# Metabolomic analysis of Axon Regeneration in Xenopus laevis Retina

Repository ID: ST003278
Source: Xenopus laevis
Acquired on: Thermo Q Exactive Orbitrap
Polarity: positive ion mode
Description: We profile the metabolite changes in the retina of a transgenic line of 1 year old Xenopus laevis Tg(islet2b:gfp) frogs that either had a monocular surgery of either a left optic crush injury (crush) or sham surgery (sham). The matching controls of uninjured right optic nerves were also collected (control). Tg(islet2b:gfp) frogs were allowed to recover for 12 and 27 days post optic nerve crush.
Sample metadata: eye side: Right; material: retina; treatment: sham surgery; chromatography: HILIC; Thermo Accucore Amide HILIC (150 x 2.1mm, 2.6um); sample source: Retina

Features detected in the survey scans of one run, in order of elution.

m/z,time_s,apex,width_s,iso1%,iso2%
429.318,81,2.2e5,4,-,-
556.440,81,2.1e5,5,-,-
258.278,81,2.1e5,4,-,-
453.166,81,2.1e5,4,-,-
69.045,81,2.1e5,4,-,-
338.260,81,2.1e5,4,-,-
473.344,81,2.1e5,4,-,-
285.327,81,2.1e5,4,-,-
763.378,81,2.1e5,4,-,-
111.092,81,2.1e5,4,-,-
586.451,81,2.1e5,4,33,-
465.260,81,2.1e5,4,-,-
591.385,81,2.1e5,4,-,-
188.164,81,2.1e5,4,-,-
484.383,81,2.0e5,5,-,-
519.328,81,2.0e5,4,-,-
405.260,81,2.0e5,4,-,-
503.333,81,2.0e5,4,50,-
271.274,81,2.0e5,4,-,-
564.357,81,2.0e5,8,-,-
614.482,81,2.0e5,5,38,-
268.211,81,2.0e5,4,-,-
545.244,81,2.0e5,5,-,-
394.352,81,1.9e5,4,-,-
121.974,81,1.9e5,4,-,-
440.357,81,1.9e5,4,-,-
121.016,81,1.9e5,6,-,-
174.149,81,1.9e5,6,-,-
577.370,81,1.9e5,7,-,-
342.101,81,1.9e5,4,-,-
270.315,81,1.8e5,4,-,-
659.351,81,1.8e5,4,35,-
659.582,81,1.8e5,4,37,-
533.344,81,1.8e5,4,-,-
481.261,81,1.8e5,4,-,-
91.054,81,1.8e5,4,-,-
312.362,81,1.8e5,4,-,-
127.123,81,1.7e5,4,-,-
541.261,81,1.7e5,4,-,-
340.320,81,1.7e5,4,-,-
140.068,81,1.7e5,6,-,-
331.208,81,1.7e5,4,-,-
371.091,81,1.7e5,4,-,-
401.286,81,1.7e5,4,-,-
752.513,81,1.7e5,5,50,-
445.312,81,1.6e5,4,-,-
182.190,81,1.6e5,6,-,-
410.346,81,1.6e5,4,-,-
528.409,81,1.6e5,5,-,-
572.435,81,1.6e5,4,-,-
703.378,81,1.6e5,4,-,-
195.149,81,1.6e5,4,-,-
101.108,81,1.6e5,7,-,-
302.284,81,1.6e5,4,-,-
656.392,81,1.5e5,8,-,-
786.474,81,1.5e5,7,-,-
352.181,81,1.5e5,8,-,-
399.307,81,1.5e5,6,-,-
330.315,81,1.5e5,5,-,-
272.294,81,1.5e5,4,-,-
702.534,81,1.5e5,4,-,-
658.508,81,1.5e5,5,-,-
396.331,81,1.5e5,4,-,-
81.988,81,1.5e5,6,-,-
108.081,81,1.5e5,7,-,-
190.086,81,1.4e5,4,-,-
437.192,81,1.4e5,6,-,-
434.266,81,1.4e5,5,-,-
475.302,81,1.4e5,6,-,-
374.341,81,1.4e5,4,-,-
411.161,81,1.4e5,6,-,-
129.138,81,1.4e5,5,-,-
414.214,81,1.4e5,6,-,-
71.082,81,1.3e5,5,-,-
158.154,81,1.3e5,4,-,-
600.466,81,1.3e5,5,-,-
371.276,81,1.3e5,6,-,-
231.127,81,1.3e5,4,-,-
608.383,81,1.3e5,5,-,-
283.174,81,1.3e5,4,-,-
251.185,81,1.3e5,4,-,-
164.040,81,1.3e5,4,-,-
380.336,81,1.3e5,4,-,-
563.354,81,1.3e5,9,-,-
400.305,81,1.3e5,5,-,-
439.221,81,1.3e5,4,-,-
503.354,81,1.3e5,4,-,-
153.138,81,1.3e5,4,-,-
169.160,81,1.3e5,7,-,-
549.339,81,1.2e5,6,-,-
301.074,81,1.2e5,6,-,-
635.411,81,1.2e5,4,-,-
130.159,81,1.2e5,4,-,-
449.347,81,1.2e5,6,-,-
220.079,81,1.2e5,6,-,-
517.370,81,1.2e5,4,-,-
102.128,81,1.2e5,18,-,-
193.181,81,1.2e5,6,-,-
97.076,81,1.2e5,4,-,-
202.180,81,1.2e5,4,-,-
516.293,81,1.2e5,4,-,-
155.118,81,1.2e5,7,-,-
155.154,81,1.1e5,4,-,-
644.492,81,1.1e5,5,-,-
327.133,81,1.1e5,4,-,-
122.096,81,1.1e5,6,-,-
713.442,81,1.1e5,4,-,-
461.347,81,1.1e5,6,-,-
773.443,81,1.1e5,6,-,-
634.450,81,1.1e5,5,-,-
546.399,81,1.1e5,4,-,-
616.461,81,1.1e5,5,-,-
231.112,81,1.1e5,4,-,-
102.055,81,1.1e5,9,-,-
114.128,81,1.0e5,4,-,-
252.144,81,1.0e5,4,-,-
280.190,81,1.0e5,4,-,-
489.318,81,1.0e5,6,-,-
485.244,81,1.0e5,5,-,-
473.263,82,1.6e5,6,-,-
387.086,82,1.2e5,5,-,-
372.258,82,1.2e5,6,-,-
146.117,93,8.9e5,8,-,-
79.990,95,6.4e5,6,-,-
105.110,95,6.0e5,7,-,-
88.112,95,5.3e5,4,-,-
95.061,95,2.6e5,4,-,-
123.055,99,1.3e6,4,-,-
203.175,99,1.1e6,4,10,-
132.102,99,1.0e6,4,-,-
118.123,99,1.0e6,4,-,-
167.154,99,1.0e6,4,-,-
195.123,99,9.9e5,4,-,-
349.183,99,8.9e5,4,-,-
90.977,99,7.7e5,5,-,-
277.105,99,7.6e5,4,-,-
155.144,99,7.5e5,4,-,-
144.982,99,6.9e5,4,-,-
119.118,99,6.9e5,4,-,-
321.131,99,6.7e5,4,-,-
116.107,99,6.4e5,4,-,-
132.003,99,6.3e5,4,-,-
409.183,99,5.9e5,4,19,-
597.339,99,4.8e5,4,-,-
251.185,99,4.3e5,4,-,-
301.075,99,4.3e5,5,-,-
160.133,99,4.3e5,4,-,-
140.068,99,4.2e5,5,-,-
284.339,99,4.1e5,8,-,-
587.274,99,3.9e5,7,32,35
150.128,99,3.8e5,4,-,-
342.336,99,3.8e5,4,-,-
233.078,99,3.7e5,4,-,-
497.235,99,3.6e5,7,-,-
296.294,99,3.5e5,4,-,-
543.248,99,3.3e5,4,22,23
121.975,99,3.3e5,4,-,-
641.365,99,3.2e5,7,45,-
675.326,99,3.2e5,7,-,-
509.287,99,3.1e5,4,25,-
146.980,99,3.1e5,4,-,-
188.164,99,3.0e5,4,-,-
166.086,99,2.9e5,4,-,-
537.339,99,2.7e5,8,-,-
172.980,99,2.7e5,5,-,-
94.066,99,2.6e5,6,-,-
449.286,99,2.5e5,8,-,-
156.042,99,2.5e5,4,-,-
173.078,99,2.5e5,4,-,-
414.336,99,2.4e5,4,-,-
153.138,99,2.4e5,4,-,-
101.108,99,2.3e5,4,-,-
136.112,99,2.3e5,9,-,-
215.125,99,2.2e5,4,-,-
91.055,99,2.1e5,4,-,-
284.341,99,2.1e5,4,-,-
174.149,99,2.0e5,10,-,-
108.081,99,1.9e5,7,-,-
181.062,99,1.9e5,5,-,-
368.352,99,1.9e5,4,-,-
465.261,99,1.9e5,4,-,-
398.241,99,1.8e5,7,-,-
331.208,99,1.8e5,8,-,-
193.181,99,1.7e5,6,-,-
272.294,99,1.7e5,4,-,-
340.321,99,1.7e5,4,-,-
81.988,99,1.6e5,4,-,-
300.317,99,1.6e5,4,-,-
443.333,99,1.5e5,8,-,-
186.185,99,1.5e5,5,-,-
729.417,99,1.5e5,4,45,-
122.097,99,1.5e5,7,-,-
302.284,99,1.5e5,4,-,-
499.221,99,1.4e5,4,-,-
106.065,99,1.4e5,6,-,-
330.315,99,1.4e5,8,-,-
625.390,99,1.4e5,8,-,-
240.967,99,1.3e5,10,-,-
632.303,99,1.3e5,7,-,-
454.212,99,1.3e5,4,-,-
633.296,99,1.3e5,7,-,-
479.358,99,1.3e5,4,-,-
600.467,99,1.3e5,8,-,-
117.102,99,1.2e5,10,-,-
487.360,99,1.2e5,4,-,-
554.316,99,1.2e5,8,-,-
120.081,99,1.2e5,7,-,-
313.198,99,1.2e5,7,-,-
677.322,99,1.2e5,5,-,-
686.394,99,1.1e5,7,-,-
685.391,102,2.1e5,7,-,-
172.169,102,1.3e5,6,-,-
280.299,102,1.1e5,10,-,-
488.357,103,1.3e6,4,29,-
195.122,103,1.3e6,4,-,-
100.112,103,1.3e6,4,-,-
352.181,103,1.3e6,4,22,-
522.318,103,1.2e6,4,22,32
353.144,103,1.2e6,4,23,-
654.396,103,1.2e6,4,37,32
228.268,103,1.0e6,4,15,-
208.117,103,1.0e6,4,-,-
346.309,103,1.0e6,3,24,-
564.357,103,1.0e6,4,21,-
313.320,103,9.9e5,4,15,-
263.088,103,9.9e5,4,19,-
393.285,103,9.6e5,4,22,-
139.123,103,9.5e5,4,-,-
421.316,103,9.4e5,4,24,-
123.055,103,9.3e5,3,-,-
330.227,103,9.0e5,4,28,-
444.331,103,8.9e5,4,30,-
141.138,103,8.9e5,4,-,-
239.148,103,8.9e5,3,-,-
698.422,103,8.7e5,4,37,20
102.128,103,8.6e5,4,-,-
664.461,103,8.5e5,4,35,9
478.292,103,8.3e5,4,24,33
430.242,103,8.2e5,4,25,83
483.164,103,8.2e5,4,33,-
190.086,103,7.9e5,4,-,-
220.090,103,7.9e5,4,-,-
299.305,103,7.9e5,4,14,-
271.274,103,7.8e5,4,-,-
196.206,103,7.8e5,4,-,-
328.232,103,7.3e5,4,-,-
327.133,103,6.9e5,4,-,-
144.982,103,6.8e5,3,-,-
182.190,103,6.8e5,4,-,-
308.242,103,6.8e5,4,-,-
314.304,103,6.7e5,4,20,-
326.377,103,6.6e5,4,19,-
258.278,103,6.5e5,4,16,-
268.211,103,6.3e5,4,-,-
285.289,103,6.3e5,4,-,-
111.092,103,5.9e5,4,-,-
130.159,103,5.8e5,4,-,-
69.045,103,5.7e5,4,-,-
251.185,103,5.7e5,4,-,-
393.208,103,5.6e5,8,15,-
179.063,103,5.5e5,4,-,-
173.107,103,5.5e5,4,-,-
348.325,103,5.4e5,4,25,42
365.156,103,5.4e5,3,19,-
250.201,103,5.1e5,4,-,-
416.227,103,5.0e5,4,-,-
366.291,103,5.0e5,4,19,32
742.448,103,4.8e5,4,34,31
453.209,103,4.7e5,8,-,-
318.278,103,4.7e5,4,-,-
273.166,103,4.7e5,3,-,-
337.145,103,4.6e5,4,18,-
708.488,103,4.6e5,7,53,-
452.321,103,4.5e5,4,-,-
296.242,103,4.2e5,4,-,-
87.092,103,4.1e5,5,-,-
440.409,103,4.0e5,4,-,-
437.235,103,4.0e5,4,-,-
97.040,103,4.0e5,4,-,-
82.053,103,4.0e5,4,-,-
368.424,103,3.9e5,3,-,-
195.149,103,3.9e5,4,-,-
285.327,103,3.8e5,4,-,-
400.305,103,3.8e5,4,-,-
312.289,103,3.8e5,4,-,-
493.312,103,3.8e5,7,30,-
277.113,103,3.7e5,4,-,-
527.273,103,3.7e5,4,-,-
429.372,103,3.7e5,4,33,-
608.384,103,3.7e5,4,30,-
462.241,103,3.7e5,4,-,-
114.128,103,3.6e5,4,-,-
482.404,103,3.6e5,4,33,-
222.169,103,3.6e5,4,-,-
334.158,103,3.6e5,4,-,-
338.260,103,3.6e5,4,-,-
434.266,103,3.6e5,4,39,50
148.096,103,3.5e5,4,-,-
553.312,103,3.5e5,8,-,-
177.066,103,3.5e5,4,-,-
299.120,103,3.5e5,4,-,-
106.086,103,3.5e5,4,-,-
280.190,103,3.4e5,4,-,-
631.300,103,3.3e5,7,-,-
102.055,103,3.3e5,4,-,-
242.284,103,3.3e5,4,-,-
472.362,103,3.3e5,4,-,-
372.258,103,3.2e5,4,-,-
277.077,103,3.2e5,4,-,-
97.076,103,3.2e5,4,-,-
399.249,103,3.1e5,4,-,-
752.514,103,3.1e5,4,40,-
438.378,103,3.0e5,4,-,-
270.278,103,3.0e5,3,-,-
786.474,103,3.0e5,4,39,30
360.237,103,3.0e5,4,-,-
219.095,103,3.0e5,3,-,-
449.347,103,3.0e5,4,-,-
358.258,103,2.9e5,4,-,-
526.430,103,2.9e5,4,35,-
252.144,103,2.9e5,4,-,-
460.253,103,2.9e5,4,-,-
468.388,103,2.9e5,4,-,-
312.362,103,2.8e5,4,-,-
481.261,103,2.7e5,7,-,-
483.247,103,2.6e5,4,-,-
301.215,103,2.6e5,4,-,-
202.180,103,2.6e5,3,-,-
394.352,103,2.5e5,4,-,-
158.154,103,2.5e5,3,-,-
428.336,103,2.5e5,4,-,-
498.399,103,2.5e5,4,-,-
206.102,103,2.5e5,4,-,-
139.050,103,2.5e5,4,-,-
146.980,103,2.5e5,3,-,-
334.286,103,2.4e5,4,-,-
270.315,103,2.4e5,3,-,-
374.341,103,2.4e5,4,-,-
560.326,103,2.4e5,4,-,-
570.456,103,2.3e5,4,36,-
90.092,103,2.3e5,4,-,-
380.336,103,2.3e5,4,-,-
224.185,103,2.3e5,4,-,-
127.123,103,2.3e5,3,-,-
230.247,103,2.2e5,4,-,-
462.297,103,2.2e5,4,-,-
326.253,103,2.2e5,4,-,-
604.352,103,2.2e5,4,-,-
506.323,103,2.2e5,4,-,-
190.107,103,2.2e5,4,-,-
210.133,103,2.2e5,4,-,-
581.364,103,2.2e5,4,-,-
371.091,103,2.1e5,3,-,-
387.086,103,2.1e5,4,-,-
71.082,103,2.1e5,4,-,-
541.261,103,2.1e5,4,-,-
615.326,103,2.1e5,7,-,-
571.299,103,2.1e5,4,-,-
556.441,103,2.1e5,5,-,-
454.373,103,2.1e5,5,-,-
410.346,103,2.0e5,4,-,-
91.054,103,2.0e5,3,-,-
719.352,103,2.0e5,8,-,-
512.415,103,2.0e5,7,-,-
525.287,103,2.0e5,4,-,-
516.388,103,2.0e5,4,-,-
286.310,103,2.0e5,4,-,-
173.078,103,2.0e5,4,-,-
336.310,103,1.9e5,4,-,-
474.268,103,1.9e5,4,-,-
319.282,103,1.9e5,4,-,-
796.540,103,1.9e5,4,-,-
830.501,103,1.9e5,4,-,-
283.174,103,1.9e5,3,-,-
305.222,103,1.8e5,4,-,-
424.362,103,1.8e5,4,-,-
396.331,103,1.8e5,4,-,-
542.425,103,1.8e5,4,-,-
138.066,103,1.8e5,4,-,-
416.284,103,1.8e5,4,-,-
648.378,103,1.7e5,4,-,-
262.134,103,1.7e5,3,-,-
366.321,103,1.7e5,7,-,-
557.178,103,1.7e5,5,-,-
155.118,103,1.7e5,6,-,-
322.134,103,1.7e5,4,-,-
614.482,103,1.7e5,4,-,-
420.331,103,1.7e5,4,-,-
405.052,103,1.7e5,4,-,-
659.351,103,1.6e5,4,-,-
495.089,103,1.6e5,5,-,-
166.086,103,1.6e5,4,-,-
652.410,103,1.6e5,4,-,-
114.066,103,1.6e5,4,-,-
444.307,103,1.6e5,4,-,-
159.113,103,1.6e5,4,-,-
763.378,103,1.6e5,3,-,-
272.258,103,1.5e5,5,-,-
122.081,103,1.5e5,7,-,-
473.264,103,1.5e5,4,-,-
